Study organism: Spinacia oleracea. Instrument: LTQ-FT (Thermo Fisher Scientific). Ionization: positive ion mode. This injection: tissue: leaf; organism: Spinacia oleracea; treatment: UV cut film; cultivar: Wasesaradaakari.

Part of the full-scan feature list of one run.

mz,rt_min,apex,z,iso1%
394.908,37.13,1.5e4,-,-
327.692,37.13,9.3e3,-,-
345.543,37.13,8.1e3,-,-
691.088,37.19,2.3e4,-,-
614.301,37.19,2.1e4,-,-
789.812,37.19,1.8e4,-,-
812.420,37.19,1.5e4,-,-
502.613,37.19,1.4e4,-,-
1105.726,37.19,1.2e4,-,-
425.292,37.19,1.1e4,-,-
425.297,37.19,9.7e3,-,-
541.282,37.22,2.5e4,-,-
551.353,37.22,1.8e4,2,84
963.046,37.22,1.2e4,2,97
350.117,37.31,2.3e4,-,-
541.617,37.31,8.3e3,-,-
304.640,37.36,8.9e3,-,-
309.998,37.46,1.8e4,-,-
546.329,37.46,1.4e4,-,-
487.281,37.46,1.2e4,1,41
469.281,37.49,2.2e4,-,-
1053.561,37.49,2.1e4,2,98
836.402,37.49,2.0e4,1,32
509.273,37.49,1.4e4,1,40
378.030,37.49,9.1e3,-,-
243.645,37.49,8.9e3,-,-
995.556,37.49,8.8e3,1,44
525.247,37.49,8.5e3,-,-
862.323,37.49,8.2e3,-,-
691.081,37.52,2.1e4,-,-
789.804,37.52,1.8e4,-,-
308.001,37.52,1.6e4,-,-
394.910,37.52,1.3e4,-,-
502.610,37.52,1.3e4,-,-
425.284,37.52,1.2e4,-,-
921.433,37.52,1.2e4,-,-
368.583,37.52,8.0e3,-,-
691.057,37.61,1.6e4,-,-
552.849,37.61,1.4e4,-,-
1105.670,37.61,1.0e4,-,-
425.271,37.61,1.0e4,-,-
460.709,37.61,9.2e3,-,-
615.405,37.64,1.8e4,1,43
614.277,37.64,1.8e4,-,-
394.895,37.64,1.0e4,-,-
382.030,37.64,8.3e3,-,-
789.782,37.67,1.5e4,-,-
607.266,37.67,1.5e4,-,-
921.406,37.67,1.2e4,-,-
1382.083,37.67,1.1e4,-,-
426.262,37.67,8.4e3,-,-
552.857,37.70,1.6e4,-,-
502.601,37.73,1.1e4,-,-
460.717,37.73,8.6e3,-,-
541.615,37.76,1.0e4,-,-
304.640,37.79,9.3e3,-,-
382.030,37.83,9.3e3,-,-
824.408,37.89,9.5e3,1,53
203.098,37.89,8.4e3,-,-
691.110,37.92,1.2e4,-,-
614.316,37.92,1.2e4,-,-
552.890,37.92,9.9e3,-,-
394.926,37.92,9.3e3,-,-
789.837,37.92,8.8e3,-,-
304.640,37.92,8.8e3,-,-
502.629,37.92,8.8e3,-,-
236.184,37.98,2.6e4,-,-
460.730,37.98,1.2e4,-,-
394.912,37.98,1.1e4,-,-
425.290,37.98,1.1e4,-,-
691.091,38.01,2.0e4,-,-
614.304,38.01,1.9e4,-,-
552.877,38.01,1.8e4,-,-
789.815,38.01,1.7e4,-,-
1382.137,38.01,1.2e4,-,-
921.443,38.01,1.1e4,-,-
502.616,38.04,1.4e4,-,-
425.293,38.04,1.2e4,-,-
394.917,38.04,1.2e4,-,-
460.734,38.04,1.1e4,-,-
1048.556,38.04,1.0e4,-,-
368.588,38.04,8.0e3,-,-
951.550,38.07,2.6e4,1,45
1073.588,38.07,2.5e4,2,120
238.138,38.07,1.6e4,-,-
1084.554,38.07,1.0e4,1,61
308.001,38.09,1.9e4,1,19
238.139,38.09,1.3e4,-,-
614.269,38.09,1.3e4,-,-
691.048,38.09,1.3e4,-,-
394.893,38.09,9.3e3,-,-
541.617,38.09,8.3e3,-,-
394.897,38.12,1.0e4,-,-
460.710,38.12,8.9e3,-,-
1432.457,38.12,8.2e3,-,-
368.569,38.12,8.1e3,-,-
304.640,38.15,9.7e3,-,-
1074.341,38.18,1.8e4,-,-
1074.591,38.18,1.4e4,-,-
1073.338,38.18,8.6e3,-,-
